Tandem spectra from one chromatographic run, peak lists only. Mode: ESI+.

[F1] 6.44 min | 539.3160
483.249 100, 104.107 87, 184.073 22, 502.335 11, 146.980 10, 337.269 8, 86.095 7, 484.249 7, 105.110 7, 473.181 6, 240.099 6, 502.259 4, 503.303 4, 228.979 4, 184.048 4, 244.025 3, 484.181 3, 504.346 3.

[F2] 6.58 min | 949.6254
184.073 100, 496.339 41, 497.349 12, 104.109 8, 498.256 6, 900.936 5, 498.346 4, 292.116 4, 342.184 4, 454.285 4, 476.284 4, 680.944 4, 348.085 4, 790.290 4.

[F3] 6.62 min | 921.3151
282.279 100, 300.289 24, 283.282 20, 301.293 18, 264.272 10, 258.163 6, 211.210 6, 252.267 6, 300.230 3, 98.985 3, 436.229 3, 284.283 3, 184.071 3, 135.119 3, 239.110 3.

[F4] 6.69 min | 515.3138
459.248 100, 104.107 79, 478.327 14, 146.979 10, 313.273 9, 515.309 7, 105.112 6, 184.076 5, 240.088 5, 268.226 4, 314.283 4, 475.200 4, 478.261 4, 86.091 4, 479.339 3, 460.254 3, 450.192 3, 449.175 3.

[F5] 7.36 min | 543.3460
104.106 100, 487.279 83, 341.308 10, 506.353 10, 488.280 5, 240.110 3, 477.225 3, 374.182 3, 240.089 3, 390.940 2, 485.269 2, 105.110 2, 184.066 2, 371.111 2, 506.315 2, 478.216 2, 86.096 2.

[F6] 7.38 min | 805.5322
184.073 100, 104.106 17, 546.323 16, 524.388 5, 547.347 5.

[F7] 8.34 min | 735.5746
184.073 100, 379.282 96, 380.283 21, 185.075 9, 186.077 4, 733.555 3, 381.296 2, 732.570 1, 98.986 1, 86.096 1.

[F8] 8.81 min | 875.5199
283.997 100, 268.002 60, 184.072 18, 285.003 18, 575.505 16, 266.004 9, 303.979 9, 269.009 9, 506.217 9, 576.501 8, 840.462 8, 478.325 8, 322.024 7, 305.981 7, 579.247 7, 355.108 6, 124.998 6, 492.161 6.

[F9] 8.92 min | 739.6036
381.298 100, 184.073 43, 382.302 13, 441.336 6, 185.082 5, 383.296 5, 109.100 5, 256.181 5, 337.105 5, 598.479 5.

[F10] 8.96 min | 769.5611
184.072 100, 627.532 44, 766.594 11, 625.520 11, 628.541 11, 624.517 9, 627.445 8, 185.072 7, 341.295 7, 289.226 6, 767.580 6.

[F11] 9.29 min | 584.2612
299.138 100, 286.127 30, 300.136 14, 227.114 8, 271.104 6, 269.102 6, 299.078 5, 181.044 5, 282.110 5, 198.107 5, 288.144 5, 137.123 4, 258.131 4, 287.134 4, 290.933 4, 179.112 4.

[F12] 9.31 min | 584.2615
299.138 100, 286.129 22, 300.143 13, 287.135 11, 299.087 7, 227.119 6, 298.124 5, 269.101 4, 271.109 4, 511.273 3, 511.226 3, 299.053 3, 87.097 3, 301.139 3, 271.141 2, 213.087 2, 266.095 2, 224.141 2.

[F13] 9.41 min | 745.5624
184.071 100, 603.528 17, 601.511 16, 185.078 14, 135.118 10, 109.099 10, 124.998 9, 337.266 8, 385.277 7, 105.073 6, 86.094 6, 159.116 6, 604.526 6, 137.128 5, 279.272 5.

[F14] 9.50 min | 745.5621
385.272 100, 184.072 77, 603.535 18, 386.274 15, 364.266 15, 93.069 13, 279.269 11, 313.279 8, 109.098 8, 385.225 7, 201.159 7, 133.102 5, 354.300 5, 604.534 4, 147.115 4, 266.282 4, 121.106 4, 280.274 4.

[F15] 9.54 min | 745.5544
385.273 100, 184.072 55, 386.273 32, 603.523 20, 364.257 16, 133.099 12, 266.283 12, 279.272 12, 135.119 8, 107.086 7, 604.544 7, 185.074 6, 109.101 6, 603.470 5, 147.116 5, 173.128 5, 197.136 4, 93.067 4.

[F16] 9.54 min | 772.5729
184.074 100, 727.481 16, 339.282 10, 185.070 8, 629.570 8, 107.086 7, 123.123 6, 343.317 6, 770.515 6, 341.313 6, 164.005 6, 214.130 5, 279.267 5, 630.558 5, 633.535 5, 138.133 5, 137.133 5, 421.088 5.

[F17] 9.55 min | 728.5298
184.074 100, 339.285 14, 337.270 13, 338.293 10, 264.261 6, 163.156 6, 340.296 5, 585.516 5.

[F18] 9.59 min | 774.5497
184.072 100, 385.276 28, 121.101 11, 629.558 7, 268.095 7, 387.276 7, 185.078 7, 133.098 6, 105.069 6, 337.269 6, 463.213 6, 131.087 6, 453.115 6, 119.089 5, 647.499 5, 186.076 5.

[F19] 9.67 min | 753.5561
184.075 100, 386.273 34, 387.278 12, 279.268 11, 145.101 8, 121.101 7, 171.111 7, 388.282 7, 185.072 7, 129.073 6, 385.267 6, 365.262 6, 146.985 5, 249.163 5, 609.520 5, 270.225 5, 162.138 5, 356.276 5.

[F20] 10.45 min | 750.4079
709.384 100, 711.376 42, 385.271 39, 710.385 36, 361.268 25, 712.388 18, 364.258 15, 386.280 13, 121.102 12, 266.282 7, 187.152 7, 709.299 6, 125.019 6, 109.104 6, 119.084 6, 148.998 6, 105.067 5, 709.147 5.

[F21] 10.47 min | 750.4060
709.385 100, 711.385 38, 385.275 31, 710.389 27, 712.382 16, 361.273 15, 184.077 11, 279.260 9, 133.099 8, 364.259 6, 203.186 6, 91.053 5, 109.103 5, 266.281 5, 386.281 5, 709.290 5, 459.168 4, 157.101 4.

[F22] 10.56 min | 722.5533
722.556 100, 495.269 7, 292.270 6, 184.077 6, 183.136 5, 249.266 5.

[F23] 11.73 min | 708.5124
607.394 100, 663.455 87, 551.324 81, 495.273 55, 608.396 39, 552.329 36, 664.460 32, 222.881 19, 496.283 18, 665.448 14, 553.331 13, 164.919 12, 495.226 11, 609.400 10, 184.074 10, 439.200 9, 607.261 8, 643.035 7.

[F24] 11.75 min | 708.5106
551.329 100, 607.388 98, 495.265 69, 663.450 68, 608.390 43, 664.454 37, 552.332 31, 496.271 15, 609.389 8, 553.330 7, 551.271 7, 439.199 7, 665.462 7, 440.202 5, 222.876 3, 164.921 3, 184.071 3, 497.273 2.

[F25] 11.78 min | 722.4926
685.430 100, 551.323 51, 495.261 33, 663.448 28, 552.327 23, 607.392 22, 609.396 14, 439.198 12, 664.461 8, 608.382 7, 369.349 7, 639.487 7, 496.271 6, 665.455 6, 311.291 6, 164.919 5, 363.175 5, 118.122 5.

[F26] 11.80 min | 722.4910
685.433 100, 551.328 47, 495.269 41, 552.332 36, 663.457 30, 607.394 29, 496.278 11, 608.392 10, 664.454 9, 686.442 7, 184.070 6, 495.208 5, 607.277 5, 609.402 5, 129.992 5, 213.216 5, 439.199 5, 376.850 4.

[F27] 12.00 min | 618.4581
560.499 100, 561.512 30, 80.950 10, 562.504 10, 615.571 9, 561.438 7, 219.098 5.

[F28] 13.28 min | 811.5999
184.072 100, 185.076 12, 207.999 11, 146.981 11, 752.530 5, 86.096 4, 808.577 4, 627.535 4, 809.594 3, 628.531 3, 751.541 3, 753.556 2, 277.879 2, 196.918 2, 809.658 2, 702.562 2, 716.094 2, 155.007 2.

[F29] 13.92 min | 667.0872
622.030 100, 623.033 12, 540.006 11, 477.989 3, 558.005 2, 331.974 2, 410.725 2, 240.902 1, 624.046 1, 526.775 1.

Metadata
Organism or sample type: Mus musculus
Mass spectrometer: maXis
Study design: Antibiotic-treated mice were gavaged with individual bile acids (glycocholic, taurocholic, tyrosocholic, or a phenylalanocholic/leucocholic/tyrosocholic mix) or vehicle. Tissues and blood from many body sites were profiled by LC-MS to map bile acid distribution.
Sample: health: healthy; extract: methanol-water (7:3); background: antibiotic treated (ampicillin, vancomycin, neomycin, metronidazole); method: C18 reverse phase, ESI positive, maXis Impact HD; material: esophagus; treatment: gavage of Tyrosocholic acid
Project: Antibiotic Mice All Tissue
